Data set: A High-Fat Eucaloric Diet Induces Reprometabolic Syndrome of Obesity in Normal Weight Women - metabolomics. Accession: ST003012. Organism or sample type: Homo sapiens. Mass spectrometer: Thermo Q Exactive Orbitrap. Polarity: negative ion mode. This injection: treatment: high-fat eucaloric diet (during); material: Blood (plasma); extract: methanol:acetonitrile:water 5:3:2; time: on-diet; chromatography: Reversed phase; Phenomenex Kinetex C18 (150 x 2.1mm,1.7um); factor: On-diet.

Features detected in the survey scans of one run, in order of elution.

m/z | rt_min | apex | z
182.988 | 1.41 | 4.1e4 | -
184.967 | 1.41 | 3.4e4 | -
244.875 | 1.41 | 3.2e4 | -
144.922 | 1.41 | 3.0e4 | -
272.922 | 1.41 | 2.2e4 | -
276.943 | 1.41 | 2.2e4 | -
334.897 | 1.41 | 2.2e4 | -
164.977 | 1.41 | 2.0e4 | -
246.898 | 1.41 | 1.9e4 | -
220.913 | 1.41 | 1.8e4 | -
182.923 | 1.41 | 1.6e4 | -
241.945 | 1.41 | 1.5e4 | -
322.894 | 1.41 | 1.5e4 | -
300.904 | 1.41 | 1.3e4 | -
176.983 | 1.42 | 3.0e5 | -
184.949 | 1.42 | 2.6e5 | -
150.961 | 1.42 | 7.3e4 | -
144.974 | 1.42 | 4.9e4 | -
308.933 | 1.42 | 3.4e4 | -
224.942 | 1.42 | 3.2e4 | -
124.982 | 1.42 | 2.2e4 | -
268.925 | 1.42 | 2.1e4 | -
164.956 | 1.42 | 2.0e4 | -
322.949 | 1.42 | 1.8e4 | -
118.950 | 1.42 | 1.7e4 | -
177.982 | 1.42 | 1.5e4 | -
115.001 | 1.42 | 1.5e4 | -
142.948 | 1.42 | 1.4e4 | -
190.954 | 1.42 | 4.0e5 | -
256.927 | 1.42 | 1.3e5 | -
230.955 | 1.42 | 1.2e5 | -
102.955 | 1.42 | 1.0e5 | -
324.915 | 1.42 | 9.9e4 | -
206.898 | 1.42 | 7.6e4 | -
272.958 | 1.42 | 6.2e4 | -
296.920 | 1.42 | 5.1e4 | -
184.915 | 1.42 | 4.5e4 | -
252.937 | 1.42 | 4.1e4 | -
208.921 | 1.42 | 3.5e4 | -
330.915 | 1.42 | 3.2e4 | -
338.930 | 1.42 | 2.4e4 | -
230.947 | 1.42 | 2.4e4 | -
364.907 | 1.42 | 2.2e4 | -
246.890 | 1.42 | 2.1e4 | -
186.929 | 1.42 | 1.7e4 | -
276.909 | 1.42 | 1.5e4 | -
178.980 | 1.42 | 1.2e4 | -
258.943 | 1.43 | 2.3e5 | -
274.886 | 1.43 | 2.9e4 | -
266.953 | 1.43 | 1.9e4 | -
406.918 | 1.43 | 1.9e4 | -
320.925 | 1.43 | 1.9e4 | -
390.882 | 1.43 | 1.7e4 | -
202.960 | 1.43 | 1.5e4 | -
326.930 | 1.44 | 1.3e5 | -
278.924 | 1.44 | 1.3e4 | -
286.938 | 1.45 | 3.2e5 | 1
244.971 | 1.45 | 7.1e4 | -
392.902 | 1.45 | 5.2e4 | -
460.890 | 1.45 | 4.3e4 | -
528.877 | 1.45 | 3.4e4 | -
238.932 | 1.45 | 1.9e4 | -
140.979 | 1.45 | 1.7e4 | -
162.030 | 1.45 | 1.6e4 | -
302.969 | 1.45 | 3.3e5 | -
288.953 | 1.45 | 3.1e5 | -
220.965 | 1.45 | 3.0e5 | -
354.925 | 1.45 | 2.8e5 | -
300.953 | 1.45 | 2.2e5 | 1
232.965 | 1.45 | 2.0e5 | -
422.913 | 1.45 | 1.8e5 | -
370.956 | 1.45 | 1.7e5 | -
356.941 | 1.45 | 1.5e5 | -
490.900 | 1.45 | 1.2e5 | -
128.979 | 1.45 | 1.1e5 | -
394.918 | 1.45 | 1.0e5 | -
438.944 | 1.45 | 7.5e4 | -
462.906 | 1.45 | 6.9e4 | -
424.929 | 1.45 | 6.7e4 | -
229.019 | 1.45 | 6.4e4 | -
340.946 | 1.45 | 6.0e4 | -
476.921 | 1.45 | 5.9e4 | -
452.923 | 1.45 | 5.9e4 | -
408.933 | 1.45 | 5.4e4 | -
129.975 | 1.45 | 3.6e4 | -
157.011 | 1.45 | 3.5e4 | -
104.952 | 1.45 | 3.3e4 | -
664.852 | 1.45 | 2.3e4 | -
342.873 | 1.45 | 2.2e4 | -
474.905 | 1.45 | 2.2e4 | -
158.006 | 1.45 | 2.1e4 | -
466.891 | 1.45 | 1.7e4 | -
93.990 | 1.45 | 1.7e4 | -
187.992 | 1.45 | 1.6e4 | -
344.896 | 1.45 | 1.3e4 | -
166.011 | 1.45 | 1.3e4 | -
316.948 | 1.46 | 2.8e5 | 1
368.941 | 1.46 | 2.4e5 | -
436.928 | 1.46 | 1.5e5 | -
384.936 | 1.46 | 1.1e5 | -
558.888 | 1.46 | 7.3e4 | -
530.893 | 1.46 | 5.6e4 | -
544.909 | 1.46 | 5.6e4 | -
171.002 | 1.46 | 5.4e4 | -
596.865 | 1.46 | 4.2e4 | -
598.880 | 1.46 | 3.4e4 | -
610.880 | 1.46 | 3.3e4 | -
520.911 | 1.46 | 2.9e4 | -
298.943 | 1.46 | 2.8e4 | -
568.869 | 1.46 | 2.4e4 | -
588.899 | 1.46 | 2.1e4 | -
304.965 | 1.46 | 1.8e4 | -
234.981 | 1.46 | 2.4e5 | -
504.916 | 1.46 | 1.4e5 | -
572.904 | 1.46 | 8.0e4 | -
246.981 | 1.46 | 7.5e4 | -
640.891 | 1.46 | 6.7e4 | -
626.875 | 1.46 | 4.1e4 | -
612.895 | 1.46 | 3.9e4 | -
666.866 | 1.46 | 2.7e4 | -
678.867 | 1.46 | 2.4e4 | -
680.883 | 1.46 | 2.1e4 | -
542.893 | 1.46 | 2.1e4 | -
166.993 | 1.47 | 3.6e5 | 1
316.985 | 1.47 | 3.4e5 | 1
398.951 | 1.47 | 2.0e5 | 1
384.972 | 1.47 | 1.7e5 | -
382.957 | 1.47 | 1.6e5 | -
518.931 | 1.47 | 1.3e5 | -
450.944 | 1.47 | 1.2e5 | -
466.939 | 1.47 | 1.1e5 | -
586.919 | 1.47 | 8.9e4 | -
452.960 | 1.47 | 8.5e4 | -
654.907 | 1.47 | 6.7e4 | -
258.987 | 1.47 | 4.4e4 | -
490.937 | 1.47 | 4.4e4 | -
708.879 | 1.47 | 4.0e4 | -
722.895 | 1.47 | 3.8e4 | -
331.968 | 1.47 | 3.6e4 | -
558.924 | 1.47 | 3.4e4 | -
462.950 | 1.47 | 3.2e4 | -
312.959 | 1.47 | 3.0e4 | -
626.912 | 1.47 | 3.0e4 | -
602.914 | 1.47 | 3.0e4 | -
624.896 | 1.47 | 2.9e4 | -
422.949 | 1.47 | 2.7e4 | -
804.898 | 1.47 | 2.7e4 | -
746.856 | 1.47 | 2.2e4 | -
694.863 | 1.47 | 2.0e4 | -
504.951 | 1.47 | 2.0e4 | -
303.973 | 1.47 | 1.9e4 | -
380.946 | 1.47 | 1.9e4 | -
708.912 | 1.47 | 1.8e4 | -
534.962 | 1.47 | 1.7e4 | -
452.903 | 1.47 | 1.7e4 | -
520.947 | 1.47 | 1.6e4 | -
248.997 | 1.48 | 2.6e5 | 1
314.969 | 1.48 | 9.3e4 | -
548.942 | 1.48 | 8.0e4 | -
466.975 | 1.48 | 8.0e4 | -
534.926 | 1.48 | 5.1e4 | -
616.930 | 1.48 | 4.1e4 | -
640.927 | 1.48 | 2.5e4 | -
544.953 | 1.48 | 2.0e4 | -
143.991 | 1.48 | 1.8e4 | -
790.881 | 1.48 | 1.8e4 | -
116.932 | 1.48 | 1.6e4 | -
398.988 | 1.48 | 1.6e5 | -
100.998 | 1.48 | 1.4e5 | -
396.972 | 1.48 | 1.1e5 | -
600.935 | 1.48 | 9.1e4 | -
328.985 | 1.48 | 3.2e4 | -
572.939 | 1.48 | 2.4e4 | -
684.918 | 1.48 | 1.9e4 | -
412.967 | 1.49 | 3.4e5 | -
480.955 | 1.49 | 1.9e5 | -
532.947 | 1.49 | 1.3e5 | 1
546.963 | 1.49 | 1.1e5 | -
562.958 | 1.49 | 1.1e5 | -
464.960 | 1.49 | 1.0e5 | -
682.938 | 1.49 | 7.4e4 | -
668.923 | 1.49 | 7.2e4 | -
736.910 | 1.49 | 5.5e4 | -
764.941 | 1.49 | 4.7e4 | -
750.926 | 1.49 | 4.6e4 | -
326.975 | 1.49 | 3.9e4 | -
495.974 | 1.49 | 3.1e4 | -
818.914 | 1.49 | 2.9e4 | -
134.046 | 1.49 | 1.9e4 | -
318.943 | 1.49 | 1.8e4 | -
264.935 | 1.49 | 1.6e4 | -
154.996 | 1.49 | 1.5e4 | -
413.004 | 1.49 | 1.3e5 | -
644.962 | 1.49 | 9.7e4 | 1
478.975 | 1.49 | 8.3e4 | -
345.983 | 1.49 | 7.5e4 | -
630.946 | 1.49 | 6.0e4 | -
832.929 | 1.49 | 2.7e4 | -
548.921 | 1.49 | 2.1e4 | -
548.978 | 1.49 | 2.0e4 | -
